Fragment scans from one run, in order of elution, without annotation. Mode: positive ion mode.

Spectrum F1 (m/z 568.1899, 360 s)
105.0321 299
106.0337 58
132.0244 29
149.0577 999
150.0597 144
179.0837 27
193.0828 477
194.0870 85
251.1663 29
259.1629 27
279.1907 30
341.0984 622
342.1050 132
343.1068 41
385.1179 55
433.2579 30
535.3724 29
551.1895 43

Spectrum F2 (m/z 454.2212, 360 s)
105.0320 219
106.0358 28
115.0736 279
116.0756 29
123.0423 53
177.0889 999
178.0924 141
315.1793 161
316.1806 32
377.1935 93
378.1949 65
437.2176 20

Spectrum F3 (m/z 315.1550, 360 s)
97.1020 75
105.0309 167
106.0356 97
115.0730 164
149.0568 999
150.0604 117
175.0078 95
175.0335 67
177.0884 367
178.0915 92
201.1052 72
217.0047 61
225.1068 67
243.2082 67
251.2199 67
251.2419 81
268.8896 61
281.1075 75

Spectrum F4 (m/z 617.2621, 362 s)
105.0322 47
126.8538 47
177.0900 80
299.1234 36
317.2068 60
318.2139 25
321.1072 999
322.1111 159
362.1237 33
615.2739 38

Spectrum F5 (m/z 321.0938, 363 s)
105.0328 253
121.0198 142
123.0445 99
147.1170 148
149.0158 111
160.9866 166
177.0904 999
178.9981 166
179.0960 117
197.0098 117
207.1754 117
217.0135 117
245.2121 136
251.1127 142
281.2441 123
305.2449 166
319.0628 179

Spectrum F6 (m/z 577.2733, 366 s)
101.0570 38
105.0316 256
106.0359 59
111.0415 146
123.0429 99
129.0516 54
177.0889 999
178.0921 170
183.0984 60
201.1120 59
211.0885 33
255.1575 103
256.1623 62
377.1922 173
378.1956 64
379.1915 38
401.2103 33
455.2548 64

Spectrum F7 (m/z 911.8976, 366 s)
177.0901 44
281.1013 32
317.1313 999
318.1344 79
319.1272 24
457.1739 80
614.2845 566
614.7850 436
615.2860 167
615.7864 38
616.2871 27

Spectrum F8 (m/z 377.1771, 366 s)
105.0308 407
106.0339 101
106.0547 83
111.0414 83
137.1282 109
154.0774 88
163.0782 88
177.0891 999
178.0934 114
179.1582 92
183.0984 105
183.8131 109
201.1083 140
235.0685 123
295.3504 96
341.2662 88
374.3714 96
375.2304 114

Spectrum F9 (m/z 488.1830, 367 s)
105.0324 119
123.0433 36
163.0723 55
177.0888 187
226.0853 91
229.0881 32
257.0679 150
275.0771 120
281.1022 44
317.1310 999
318.1317 155
320.1351 131
338.0397 38
379.1017 42
385.1158 57
439.1594 38
457.1740 205
458.1741 55

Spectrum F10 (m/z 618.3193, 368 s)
101.0582 72
111.0428 181
112.0456 29
129.0526 60
183.0981 35
201.1103 269
202.1126 23
320.1365 79
601.3197 999
602.3229 343
603.3263 81
604.3293 30

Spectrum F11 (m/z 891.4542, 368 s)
101.0578 135
111.0424 687
129.0525 210
201.1090 999
202.1135 130
255.1550 210
273.1660 794
274.1671 177
401.2154 521
473.2736 799
474.2719 196
601.3185 373
602.3199 123
673.3738 321
801.4257 561
802.4246 219
873.4840 533
874.4907 345

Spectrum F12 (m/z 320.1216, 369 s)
98.0387 296
111.0402 633
123.0072 296
139.1471 338
150.9933 310
153.0179 296
163.0770 296
177.0858 352
179.0038 310
180.0961 310
185.0145 310
201.1135 324
203.0229 310
257.0694 999
267.8049 352
275.0727 549
318.1330 310
318.1578 352

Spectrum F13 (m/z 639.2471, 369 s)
238.1620 157
252.1755 171
259.1019 178
309.3504 185
320.1361 164
327.2399 151
337.1000 157
338.1059 192
340.0735 151
341.0677 171
365.1341 192
366.1308 205
435.3377 233
484.8002 171
489.6803 157
604.4122 185
637.2534 999
637.3052 629

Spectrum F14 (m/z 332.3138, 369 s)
91.0513 64
105.0318 211
106.0362 55
127.1428 75
129.0509 58
149.0578 999
150.0601 165
151.1130 87
171.0139 58
177.0990 75
201.1078 156
253.0792 61
257.9767 61
262.9919 58
268.0457 61
288.1105 61
293.0552 61
295.1897 58

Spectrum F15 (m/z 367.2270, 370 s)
243.0998 34
365.1349 999

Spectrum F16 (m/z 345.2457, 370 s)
101.0580 35
105.0320 316
106.0339 62
111.0431 92
125.1355 24
127.1445 57
129.0532 245
130.0564 24
147.0618 49
163.0737 999
164.0763 135
165.0849 26
201.1098 44
238.1867 25
255.1904 141
256.1935 33
273.2006 29
274.2101 27

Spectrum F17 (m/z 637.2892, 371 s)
104.9744 163
109.1004 177
218.0369 170
275.1954 170
327.6513 184
337.1020 999
337.1988 255
338.1071 347
339.1079 177
365.1404 234
367.2365 163
423.2001 241
575.2789 163
617.3474 191
621.4131 163
634.2556 553
635.3660 234
635.4009 227

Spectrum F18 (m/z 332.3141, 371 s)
91.0529 113
92.0540 47
105.0316 331
105.0651 51
107.0665 54
139.0018 49
149.0582 999
150.0593 323
176.1584 56
177.0911 54
223.0621 59
228.0695 54
234.0533 56
235.0489 47
240.2653 47
241.1785 49
254.2351 51
265.1179 49

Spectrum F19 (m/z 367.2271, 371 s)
105.0328 39
177.0880 79
243.0969 23
365.1340 999

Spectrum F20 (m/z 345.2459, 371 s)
95.0480 35
101.0597 50
105.0315 518
106.0364 108
111.0431 65
112.0417 31
127.1419 52
129.0522 205
149.0597 30
163.0734 999
164.0762 246
216.0743 35
255.1938 69
261.2602 30
273.2072 54
281.1006 31
299.1791 31
326.0972 40

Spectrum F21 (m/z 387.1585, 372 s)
105.0312 657
106.0357 259
144.9905 213
149.0597 231
152.9835 203
165.0480 213
169.1031 185
177.0889 999
178.0911 351
215.9720 194
238.2234 194
253.2058 231
266.0282 176
275.0700 176
314.0504 176
324.2007 194
351.2062 176
385.2823 194

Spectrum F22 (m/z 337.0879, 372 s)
105.0308 63
118.1348 68
149.9787 50
161.0976 55
183.1102 58
193.0146 63
209.0569 55
217.0845 42
301.0528 53
301.2529 63
313.0541 53
319.1848 87
335.1214 999
335.1861 55
335.2193 79
335.2802 53

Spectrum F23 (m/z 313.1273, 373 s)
91.0526 206
92.0579 49
97.0961 49
105.0312 152
107.0854 49
117.0849 95
123.1154 49
135.1148 47
149.0207 761
149.0582 999
150.0254 199
150.0632 101
151.0263 64
167.0284 45
177.0874 230
205.0832 60
277.2169 45
279.0645 45

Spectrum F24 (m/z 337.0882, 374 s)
123.1110 160
151.0935 192
169.0618 160
202.0724 152
217.0780 152
217.1952 168
218.1573 176
219.0686 152
219.1245 200
226.2118 168
253.0709 176
255.0791 176
277.9530 152
295.2028 160
302.2132 168
312.6920 184
321.3077 184
335.1243 999

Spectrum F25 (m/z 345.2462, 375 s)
101.0588 125
105.0320 630
105.0722 47
106.0355 112
111.0413 177
112.0439 87
127.1477 92
129.0531 537
130.0543 54
147.0628 212
148.0696 49
163.0734 999
164.0748 145
176.9747 63
187.1490 54
195.0474 58
207.2098 49
255.1948 201

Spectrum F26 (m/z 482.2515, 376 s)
82.9824 58
105.0324 87
119.0788 60
123.0403 55
141.1169 89
143.1047 999
144.1077 162
177.0887 381
178.0888 89
271.1540 97
278.1252 53
322.1634 60
325.1213 53
327.2003 60
340.1320 65
371.2502 63
472.6679 65
480.7419 55

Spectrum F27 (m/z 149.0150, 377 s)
105.0316 407
106.0342 84
121.0266 999
122.0293 243
131.0575 115

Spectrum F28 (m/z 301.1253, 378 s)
105.0339 275
109.0983 152
109.1149 188
111.1156 166
123.0417 188
137.1329 159
153.1238 181
155.1057 188
165.0940 174
177.0892 999
178.0939 406
195.0446 166
200.1758 188
245.0658 166
252.1250 159
255.1235 166
263.0468 159
267.1476 159

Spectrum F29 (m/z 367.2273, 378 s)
243.0962 24
257.1982 29
301.1461 26
309.2762 38
365.1334 999

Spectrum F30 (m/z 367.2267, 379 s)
365.1337 999

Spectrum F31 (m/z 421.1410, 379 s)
116.0609 60
150.0590 77
177.0922 71
205.1457 63
233.0930 74
241.2093 57
251.0465 57
272.1727 63
284.1523 63
319.2901 63
325.2469 57
331.2587 60
341.2624 999
341.3272 68
342.2668 171
343.2657 88
351.1970 57
400.6722 71

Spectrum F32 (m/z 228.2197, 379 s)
105.0305 825
106.0342 525
125.0576 549
125.0954 600
128.9629 500
149.0500 649
149.0670 500
163.9380 999
177.0990 575
186.9502 375
204.1190 525
209.1460 500
226.0885 475

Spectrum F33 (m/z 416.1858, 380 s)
129.0487 61
142.9913 75
151.0954 232
169.1962 70
177.0892 187
184.0989 64
199.1280 73
199.1656 95
201.1136 95
257.2396 64
275.2613 92
319.2820 999
320.2864 290
320.3354 67
344.9820 75
379.2301 64
379.3269 70
414.3861 95

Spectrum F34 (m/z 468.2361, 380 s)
100.0768 43
105.0313 336
111.0402 41
129.0892 642
130.0925 65
149.0578 69
175.0966 48
177.0881 999
178.0917 167
329.1931 160
330.1998 59
377.1939 186
378.1943 90
388.1991 53
390.2009 59
451.2227 45
456.2156 48
460.1820 50

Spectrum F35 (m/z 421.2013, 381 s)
105.0334 56
121.0985 47
123.0447 66
131.1031 63
151.9966 61
231.1695 52
263.2371 56
311.1189 52
317.1303 52
334.1599 61
341.2634 999
342.2656 143
344.2624 49
366.1463 49
371.2121 49
401.2097 49
419.1869 52
419.2882 49

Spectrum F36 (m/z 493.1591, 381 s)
95.8755 252
105.0320 980
106.0383 291
123.0822 262
123.1198 223
141.1071 252
149.0571 999
150.0615 611
166.0918 262
167.1080 233
243.1400 233
257.0770 223
273.1683 310
347.1754 223
373.0991 233
385.2355 272
395.2268 223
491.1930 320

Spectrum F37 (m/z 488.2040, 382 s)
105.0319 369
149.0572 999
150.0612 220
169.0876 56
169.1057 72
177.0874 839
178.0908 173
201.1672 56
225.1276 61
321.2435 64
330.9187 64
349.1667 122
400.1232 64
401.1645 69
419.1814 74
429.7144 64
442.1898 207
486.3390 66

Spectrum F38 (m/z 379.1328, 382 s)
105.0297 820
133.0842 446
135.0755 464
139.0041 410
147.0326 500
159.0325 428
177.0881 767
190.0952 410
201.1152 428
221.0386 410
236.0742 588
300.1739 410
317.1262 642
336.1273 642
337.1103 446
351.1728 428
376.2245 999
377.2303 963

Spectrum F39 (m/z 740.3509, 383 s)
101.0570 93
105.0321 315
111.0430 216
129.0525 101
177.0893 999
178.0927 101
201.1100 507
377.1928 498
378.1948 129
401.2146 356
402.2184 97
529.2631 145
577.2969 306
578.2997 130
595.3060 84
705.3494 111
723.3563 180
724.3578 102

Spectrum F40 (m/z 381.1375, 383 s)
105.0308 343
111.0430 127
129.0509 124
133.0704 83
147.0294 145
177.0876 241
185.0075 130
201.1090 111
223.0947 71
250.0771 68
257.0686 105
259.0827 71
267.0474 87
275.0790 448
349.8215 71
355.2042 71
360.6922 83
379.1482 999

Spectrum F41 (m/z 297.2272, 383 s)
105.0344 118
117.0740 80
121.0990 69
141.1289 75
147.1145 72
153.1282 112
169.1561 224
170.1562 91
177.0880 118
183.1362 999
184.1401 83
233.2256 147
239.1018 69
251.2341 644
257.2460 85
279.2322 158
287.1293 67
295.1865 69

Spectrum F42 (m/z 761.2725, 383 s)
95.0809 717
105.0322 999
123.0437 922
145.0983 614
270.0872 614
275.0749 896
277.0850 691
280.9973 640
343.0865 640
351.2062 614
380.1111 947
385.2888 922
403.6744 769
485.2862 666
530.8734 640
552.1685 640
673.1274 691
749.5150 871

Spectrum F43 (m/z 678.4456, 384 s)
121.0657 84
247.2005 60
289.1644 53
291.2251 112
297.1708 46
337.1020 751
338.1008 141
365.1333 999
366.1357 269
367.1456 53
367.2432 263
368.2419 88
379.1510 50
396.2313 53
507.2799 48
591.5966 55
661.4448 203
662.4568 115

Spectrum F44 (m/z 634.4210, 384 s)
103.0562 221
105.0701 148
121.1007 148
147.0832 148
147.1169 165
177.1202 176
209.0885 136
275.1590 153
289.2185 142
291.2287 153
317.2471 187
337.1026 999
338.1038 358
339.1519 307
491.2891 170
496.1867 159
617.4257 414
618.4273 284

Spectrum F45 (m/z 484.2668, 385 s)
105.0314 240
145.1210 64
155.0671 68
163.1301 55
177.0891 999
178.0920 156
179.0951 35
217.1001 88
225.1546 33
255.1569 52
273.1677 43
345.2228 252
349.1620 362
350.1669 136
401.2577 36
467.2622 51
481.2072 57
482.2162 71

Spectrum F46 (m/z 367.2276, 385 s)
130.0467 20
244.1032 35
322.0959 21
347.2571 21
365.0669 24
365.1339 999
365.2477 29

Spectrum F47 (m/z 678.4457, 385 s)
133.0793 61
135.1195 48
145.0984 74
175.0941 57
247.2111 59
318.2042 55
337.1013 674
338.1022 91
340.2424 55
365.1326 999
366.1369 217
367.1446 88
367.2423 335
368.2464 124
535.3036 55
597.3149 57
661.4444 158
662.4538 51

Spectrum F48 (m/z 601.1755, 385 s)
94.0621 174
105.0306 188
179.0252 161
210.1105 174
236.1232 174
251.0456 362
261.1095 241
291.0757 999
292.0784 268
293.0844 188
299.2413 154
301.1324 168
349.1183 295
350.1201 268
365.1362 530
440.3677 329
503.8175 181
599.1549 181

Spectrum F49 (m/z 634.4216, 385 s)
105.0294 127
119.0833 123
133.0842 123
169.0878 94
177.0893 673
177.1096 123
247.2030 148
265.1625 137
273.2277 105
291.2282 148
317.2449 134
335.2565 116
337.1016 365
377.1966 174
491.2800 94
617.4273 999
618.4271 206
619.4354 221

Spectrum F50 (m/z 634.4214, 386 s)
105.0302 251
119.0823 140
133.0851 279
177.0899 999
178.0944 206
247.2058 167
301.2739 140
327.0640 140
337.1023 614
338.1026 195
365.1342 218
377.1916 391
471.7785 145
529.3908 212
538.2886 167
617.4263 513
618.4244 190
631.2481 140

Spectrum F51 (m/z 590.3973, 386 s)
97.1001 83
119.0833 75
121.0683 80
127.1481 69
177.1080 169
221.1371 141
247.2064 83
265.1639 77
291.2272 263
291.7364 77
335.2580 89
337.1105 77
359.1966 72
447.2570 224
485.3590 113
496.7055 69
573.3990 999
574.4041 360

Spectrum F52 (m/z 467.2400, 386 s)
105.0320 186
106.0343 88
123.0404 105
150.9910 88
155.0984 84
163.1319 84
177.0896 999
178.0955 112
199.1269 105
217.1054 137
223.1335 91
243.1525 81
254.1211 98
345.2214 245
349.1623 361
385.2897 354
460.1610 98
464.3009 270

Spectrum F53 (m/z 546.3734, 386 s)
121.0614 171
134.0884 167
143.1032 96
147.1193 96
177.1104 203
221.1346 203
233.0768 107
247.2069 110
291.2303 274
297.1660 121
311.1857 110
335.2557 142
336.2591 135
337.1009 114
403.2303 480
404.2430 132
529.3707 999
530.3698 448

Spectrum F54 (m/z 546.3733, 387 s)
119.0844 78
133.0838 283
147.0788 69
165.0892 154
177.1099 100
211.1299 64
247.2008 69
253.1389 62
279.1612 62
291.2294 119
335.2554 154
337.1068 86
403.2288 402
404.2307 90
486.3382 67
529.3709 999
530.3746 452
531.3731 109

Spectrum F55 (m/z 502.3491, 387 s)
105.0706 54
133.0852 145
149.0986 61
165.0926 82
177.1108 129
209.1190 73
247.2025 54
253.1458 54
254.1432 75
291.2304 98
326.1045 63
359.2032 242
360.2030 77
365.1488 54
472.7850 59
485.3431 999
486.3484 225
487.3532 106

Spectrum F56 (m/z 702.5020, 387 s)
105.0309 237
106.0342 138
163.0718 336
177.1123 199
227.2416 154
252.1630 160
303.1159 143
309.1897 166
337.1009 193
343.1541 193
365.1319 999
387.2127 143
389.2330 171
503.9049 143
684.4926 182
685.5010 303
686.5178 226
700.5255 403

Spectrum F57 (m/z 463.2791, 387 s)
88.9654 500
133.0863 480
164.0942 480
177.1070 999
185.1092 384
199.1280 403
210.1133 442
221.1350 423
297.1367 442
315.1684 403
317.6900 403
365.1276 461
385.0562 423
385.2969 749
422.8022 403
428.7631 403
429.4055 480
432.2901 500

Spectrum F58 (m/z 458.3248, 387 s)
106.0752 102
133.0834 155
140.9824 114
153.0918 106
165.0913 159
201.1115 416
209.1138 163
227.1217 136
291.2292 201
313.2324 280
315.1780 984
316.1814 254
335.2767 114
434.0625 189
441.3178 999
442.3206 288
443.3291 114
456.3347 140

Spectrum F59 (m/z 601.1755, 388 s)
133.0842 182
149.0561 261
157.0107 170
183.2125 187
233.0713 630
261.1023 170
287.1631 165
291.0762 159
295.6921 170
301.1392 165
365.1346 999
365.1756 176
366.1345 346
502.8184 278
571.3801 153
593.9138 227
594.4189 250
596.3855 165

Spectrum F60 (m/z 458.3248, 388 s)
133.0854 129
135.0814 89
163.0719 83
165.0891 164
177.1084 109
201.1129 192
227.1259 106
271.1491 95
291.2304 86
309.0833 83
313.2363 164
315.1773 999
316.1794 347
335.2615 172
441.3173 574
442.3228 135
443.3217 98
455.2718 121

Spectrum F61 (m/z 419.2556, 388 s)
101.0638 148
105.0311 320
111.0415 166
123.1154 148
163.0754 999
164.0795 265
188.0967 160
197.0099 148
198.0214 142
221.1421 142
239.1435 142
274.0785 296
279.1531 142
318.1260 142
388.2266 166
401.2092 333
417.0714 166
417.1856 765

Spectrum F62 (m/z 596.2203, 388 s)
105.0313 525
106.0363 87
133.0847 89
149.0570 580
150.0618 87
163.0726 999
164.0770 96
177.0908 119
177.1132 78
193.0835 521
194.0868 87
221.1152 195
341.1002 478
342.1036 204
369.1287 137
370.1378 124
377.1872 72
415.2544 93

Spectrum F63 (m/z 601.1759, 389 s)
105.0328 218
106.0378 224
133.0829 284
149.0580 303
150.0597 224
163.0762 194
164.0771 260
166.0868 260
177.1111 242
233.0778 284
234.0795 218
365.1370 999
381.0912 303
560.2214 200
593.3102 206
593.9166 508
594.4164 436
599.1698 272

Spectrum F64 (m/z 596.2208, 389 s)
105.0314 713
111.0448 59
149.0580 951
150.0596 200
163.0739 999
164.0760 280
177.0885 61
193.0832 706
194.0881 102
221.1123 230
269.2550 58
271.2613 61
301.7262 54
341.0995 537
342.1001 100
369.1316 134
370.1358 61
399.1451 91

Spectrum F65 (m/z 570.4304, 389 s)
113.1283 158
133.0846 310
177.1103 247
183.2126 234
188.1049 183
221.1379 348
252.0842 158
271.2605 190
309.1898 209
357.2948 164
365.1345 297
371.2227 512
415.2327 202
475.1615 183
551.4114 588
553.4294 999
554.4373 367
568.4365 291

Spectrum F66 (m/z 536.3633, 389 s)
102.0659 181
115.0544 189
124.0813 205
133.0829 346
177.1084 314
218.1016 212
323.2388 212
390.2744 189
436.7881 212
472.8112 244
527.8693 999
528.3836 205
530.3535 401
532.8777 189
533.3834 189
534.3391 330
534.4025 212
534.8454 385

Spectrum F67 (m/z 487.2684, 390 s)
105.0310 252
133.0842 970
144.0785 340
177.1089 363
195.1236 244
210.1141 340
221.1327 444
257.2412 266
293.1678 244
301.2770 296
383.1500 244
395.2275 400
407.3355 999
419.1819 459
477.3383 400
477.8511 340
479.3241 252
485.3378 459

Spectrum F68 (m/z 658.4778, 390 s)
88.0452 329
128.9833 272
133.0832 420
166.0894 284
315.2901 295
337.1057 522
345.2409 272
365.1355 341
401.1888 284
429.2946 272
459.2725 431
460.2848 284
636.7772 272
641.4767 999
642.3860 318
642.4832 772
643.4884 420
656.4933 488

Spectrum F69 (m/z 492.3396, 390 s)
114.0628 132
133.0833 191
177.1099 250
227.0740 118
262.1997 118
349.8257 123
384.2415 127
386.7835 132
419.2126 154
483.8445 999
484.3503 776
484.8544 227
485.3537 186
486.3242 486
486.8263 186
489.2350 177
490.3044 431
490.8115 272

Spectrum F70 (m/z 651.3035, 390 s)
133.0843 48
149.0612 50
163.0721 50
166.0945 55
201.1053 57
210.1163 48
337.1023 999
338.1053 256
339.1075 161
356.0145 55
547.3351 52
611.1180 55
631.3453 89
636.3547 55
648.3671 69
648.4127 69
648.9299 101
649.4348 117

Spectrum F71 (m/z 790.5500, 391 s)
89.0574 214
131.0720 223
133.0820 178
221.1375 214
265.1440 196
273.2794 178
283.1648 187
297.1300 178
377.1967 196
403.1278 178
451.6709 178
476.2760 196
489.3202 187
531.3002 223
631.7001 214
773.5566 999
774.5770 571
788.5574 366

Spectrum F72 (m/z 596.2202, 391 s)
105.0320 420
133.0856 77
149.0578 602
150.0615 159
163.0737 999
177.0891 93
193.0832 635
221.1155 242
265.1593 97
281.1443 62
337.0974 62
341.0994 488
342.1019 161
369.1296 81
370.1371 139
399.1364 99
400.1540 68
416.2516 66

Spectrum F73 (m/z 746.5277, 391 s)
133.0845 355
177.1086 183
183.2072 225
254.1306 160
271.2552 171
337.1041 272
397.0988 177
401.1980 313
402.1987 242
434.0654 160
439.2544 166
483.3626 916
484.3697 443
485.3757 242
547.4232 160
729.5305 999
730.5355 296
744.5406 166

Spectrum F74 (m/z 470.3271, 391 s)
133.0851 175
146.0916 156
243.1479 227
362.2204 204
370.7278 402
373.2072 284
451.3580 360
453.3201 237
461.8354 999
461.9411 170
462.3357 545
462.8362 241
464.3111 738
464.8124 166
465.3230 175
468.2946 545
468.3862 294
468.7950 156

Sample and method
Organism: Homo sapiens
Acquired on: maXis
Material: skin swab
Project: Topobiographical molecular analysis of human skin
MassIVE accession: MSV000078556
